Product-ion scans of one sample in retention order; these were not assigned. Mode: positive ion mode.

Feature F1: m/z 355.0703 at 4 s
91.057 (100) | 114.073 (7) | 125.992 (4) | 212.963 (4) | 268.978 (38) | 285.009 (66) | 286.035 (5) | 286.989 (19) | 301.845 (4) | 303.019 (45) | 353.029 (4) | 355.069 (68)

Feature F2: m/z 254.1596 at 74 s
180.066 (13) | 194.046 (25) | 194.082 (21) | 194.117 (12) | 198.079 (32) | 208.060 (23) | 208.098 (22) | 208.134 (12) | 218.081 (12) | 226.088 (16) | 236.055 (58) | 236.090 (100) | 236.109 (20) | 236.129 (23)

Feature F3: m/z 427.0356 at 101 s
203.079 (2) | 212.055 (2) | 213.086 (3) | 216.086 (2) | 239.102 (2) | 241.118 (3) | 244.081 (4) | 253.117 (2) | 257.076 (3) | 269.112 (73) | 271.128 (27) | 283.128 (3) | 285.106 (5) | 299.123 (10) | 300.130 (5) | 363.119 (2) | 381.127 (2) | 391.112 (2) | 409.123 (3) | 427.035 (100)

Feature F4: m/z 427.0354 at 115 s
140.070 (2) | 203.080 (2) | 209.092 (2) | 212.056 (2) | 213.086 (4) | 216.087 (2) | 237.088 (2) | 239.103 (3) | 241.118 (3) | 243.099 (2) | 244.081 (4) | 253.118 (4) | 257.078 (3) | 267.098 (2) | 269.112 (76) | 271.128 (31) | 283.129 (3) | 285.105 (6) | 299.123 (10) | 300.130 (4) | 321.108 (2) | 335.124 (2) | 363.118 (3) | 368.022 (2) | 381.128 (3) | 391.112 (2) | 409.119 (4) | 409.161 (2) | 412.013 (2) | 427.035 (100)

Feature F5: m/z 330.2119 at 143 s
217.156 (73) | 229.155 (72) | 266.104 (62) | 270.095 (58) | 270.170 (100) | 298.089 (63) | 302.104 (76) | 302.149 (60) | 312.092 (93) | 312.143 (66) | 313.117 (64) | 313.212 (71)

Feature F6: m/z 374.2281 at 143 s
115.039 (2) | 140.070 (3) | 154.086 (2) | 172.096 (71) | 186.112 (6) | 243.170 (5) | 260.195 (1) | 324.190 (3) | 338.059 (1) | 342.201 (8) | 356.121 (2) | 356.161 (2) | 356.217 (2) | 357.202 (4) | 359.177 (2) | 374.230 (100)

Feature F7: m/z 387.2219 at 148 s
355.089 (100)

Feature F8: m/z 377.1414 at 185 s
217.102 (1) | 245.098 (1) | 303.101 (2) | 319.135 (7) | 359.158 (1) | 377.137 (100)

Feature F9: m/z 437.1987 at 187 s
375.198 (1) | 391.192 (2) | 437.196 (100)

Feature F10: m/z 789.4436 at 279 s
789.441 (100)

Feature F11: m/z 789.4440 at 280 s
789.442 (100) | 789.565 (4)

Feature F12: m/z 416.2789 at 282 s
117.055 (2) | 138.128 (4) | 177.151 (5) | 178.159 (3) | 188.144 (4) | 190.159 (21) | 218.190 (4) | 246.221 (3) | 259.133 (3) | 274.216 (47) | 354.280 (3) | 370.274 (3) | 372.290 (3) | 380.256 (9) | 384.216 (7) | 398.268 (100)

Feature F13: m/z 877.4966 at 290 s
877.494 (100)

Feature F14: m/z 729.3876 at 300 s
729.386 (100)

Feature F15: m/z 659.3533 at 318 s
153.857 (1) | 164.944 (1) | 176.106 (31) | 177.112 (3) | 184.072 (1) | 206.117 (5) | 234.111 (6) | 349.182 (1) | 388.100 (1) | 425.694 (1) | 525.836 (1) | 585.351 (31) | 586.353 (8) | 636.536 (1) | 659.353 (100)

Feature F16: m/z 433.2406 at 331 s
415.292 (1) | 433.238 (100)

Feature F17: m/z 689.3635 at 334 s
133.086 (1) | 176.106 (50) | 177.111 (7) | 206.117 (5) | 216.103 (1) | 234.111 (5) | 293.150 (1) | 601.346 (37) | 602.350 (17) | 689.362 (100)

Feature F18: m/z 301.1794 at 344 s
97.064 (3) | 121.064 (11) | 135.080 (4) | 147.080 (5) | 149.095 (6) | 157.101 (2) | 161.096 (4) | 165.090 (4) | 173.096 (7) | 183.117 (2) | 187.111 (5) | 195.117 (2) | 199.111 (4) | 201.127 (3) | 213.089 (3) | 213.128 (4) | 223.112 (3) | 225.127 (3) | 227.106 (5) | 227.142 (4) | 239.143 (4) | 241.084 (4) | 241.121 (8) | 241.158 (4) | 255.099 (4) | 255.137 (8) | 255.174 (4) | 257.153 (3) | 259.128 (3) | 265.158 (9) | 273.145 (5) | 283.100 (3) | 283.134 (6) | 283.169 (27) | 290.014 (3) | 301.180 (100)

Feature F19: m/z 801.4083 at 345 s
801.404 (100)

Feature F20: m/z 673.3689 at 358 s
117.054 (1) | 176.106 (41) | 177.111 (6) | 184.073 (2) | 206.117 (8) | 207.121 (1) | 234.112 (7) | 235.114 (1) | 430.234 (1) | 489.920 (1) | 585.352 (33) | 586.355 (13) | 673.368 (100)

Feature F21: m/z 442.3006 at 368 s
52.976 (2) | 76.954 (2) | 81.897 (2) | 83.866 (2) | 117.054 (6) | 174.964 (3) | 223.168 (2) | 259.084 (4) | 277.094 (4) | 283.930 (2) | 327.256 (2) | 340.862 (2) | 360.385 (2) | 376.377 (2) | 410.226 (36) | 418.940 (2) | 431.997 (5) | 432.993 (2) | 442.298 (100)

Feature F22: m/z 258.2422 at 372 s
240.268 (1) | 258.242 (100)

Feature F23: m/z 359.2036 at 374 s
203.089 (1) | 359.203 (100)

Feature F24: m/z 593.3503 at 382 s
70.065 (44) | 87.044 (33) | 89.059 (36) | 95.049 (62) | 104.107 (35) | 109.100 (58) | 117.054 (38) | 133.064 (50) | 145.049 (71) | 145.101 (66) | 149.095 (44) | 153.054 (42) | 153.090 (35) | 159.080 (34) | 165.090 (55) | 173.095 (37) | 184.072 (58) | 189.127 (33) | 205.061 (33) | 209.082 (35) | 229.120 (33) | 259.964 (33) | 303.171 (43) | 318.369 (34) | 363.157 (36) | 468.235 (100) | 471.282 (41) | 475.207 (36) | 481.538 (38) | 521.286 (38) | 522.284 (36) | 549.233 (59)

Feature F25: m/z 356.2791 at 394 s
58.065 (10) | 123.116 (14) | 140.143 (10) | 217.142 (3) | 356.280 (100)

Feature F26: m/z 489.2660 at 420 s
135.079 (1) | 135.116 (1) | 161.095 (1) | 184.073 (1) | 387.053 (1) | 453.262 (1) | 489.265 (100)

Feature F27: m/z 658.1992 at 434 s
104.107 (2) | 121.064 (3) | 156.101 (100) | 157.105 (22) | 184.073 (32) | 596.413 (5) | 640.403 (6)

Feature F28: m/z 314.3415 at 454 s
226.215 (1) | 314.340 (100)

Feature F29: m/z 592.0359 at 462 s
96.080 (5) | 104.106 (2) | 110.095 (2) | 177.090 (2) | 184.072 (4) | 204.138 (3) | 210.103 (3) | 222.148 (2) | 236.148 (3) | 240.114 (4) | 258.124 (28) | 260.123 (4) | 302.073 (3) | 336.126 (2) | 336.170 (4) | 354.136 (6) | 356.132 (2) | 372.148 (100) | 373.151 (12) | 374.145 (40) | 411.981 (5) | 429.993 (4) | 452.070 (3) | 453.064 (2) | 454.072 (8) | 464.294 (3) | 492.327 (3) | 510.340 (7) | 519.311 (21) | 520.316 (6) | 556.054 (2) | 574.025 (5) | 592.034 (37)

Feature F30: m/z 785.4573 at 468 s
50.078 (2) | 66.886 (2) | 104.106 (3) | 119.884 (3) | 184.073 (9) | 298.142 (2) | 348.927 (2) | 391.660 (2) | 403.260 (4) | 426.950 (2) | 487.149 (4) | 511.068 (2) | 578.359 (4) | 630.429 (2) | 653.392 (2) | 671.397 (4) | 689.408 (11) | 707.425 (27) | 708.419 (4) | 725.433 (77) | 726.436 (16) | 749.426 (2) | 767.438 (17) | 768.435 (4) | 785.457 (100)

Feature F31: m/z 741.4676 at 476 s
61.911 (1) | 62.962 (1) | 67.907 (1) | 89.058 (1) | 101.091 (1) | 184.073 (3) | 194.232 (1) | 528.322 (1) | 536.526 (1) | 603.281 (1) | 663.442 (2) | 664.427 (1) | 670.767 (1) | 681.444 (18) | 682.449 (9) | 723.461 (3) | 724.441 (1) | 741.466 (100)

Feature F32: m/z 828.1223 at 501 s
333.175 (3) | 346.185 (7) | 373.206 (3) | 386.214 (4) | 412.235 (3) | 466.278 (13) | 536.319 (100) | 538.335 (36) | 572.292 (4) | 664.232 (4) | 700.198 (3)

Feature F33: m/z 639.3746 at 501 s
166.086 (11) | 182.117 (3) | 208.096 (26) | 209.100 (3) | 291.169 (100) | 292.173 (16) | 301.154 (9) | 305.185 (5) | 307.200 (2) | 319.165 (3) | 333.180 (15) | 334.183 (2) | 351.191 (3)

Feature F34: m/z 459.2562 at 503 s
146.027 (1) | 312.252 (13) | 313.256 (2) | 459.255 (100)

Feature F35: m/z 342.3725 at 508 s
250.216 (1) | 342.371 (100)

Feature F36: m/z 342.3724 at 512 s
341.360 (24) | 342.046 (2) | 342.336 (12) | 342.371 (100)

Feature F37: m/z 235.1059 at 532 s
111.053 (22) | 151.039 (54) | 152.042 (3) | 235.106 (100)

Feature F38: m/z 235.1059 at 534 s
111.053 (18) | 151.039 (45) | 235.105 (100)

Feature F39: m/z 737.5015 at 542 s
737.499 (100)

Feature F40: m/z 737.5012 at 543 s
737.499 (100)

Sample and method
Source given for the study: environmental samples
Acquired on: LTQ Orbitrap Elite
Study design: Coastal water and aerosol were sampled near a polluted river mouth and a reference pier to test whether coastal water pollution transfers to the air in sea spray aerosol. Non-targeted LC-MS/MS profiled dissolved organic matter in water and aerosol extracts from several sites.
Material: seawater or river water
Latitude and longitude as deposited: 32.58 N, 117.14 W
Setting: pier ocean water
Site: Imperial Beach
Extract: PPL solid-phase extraction
Method: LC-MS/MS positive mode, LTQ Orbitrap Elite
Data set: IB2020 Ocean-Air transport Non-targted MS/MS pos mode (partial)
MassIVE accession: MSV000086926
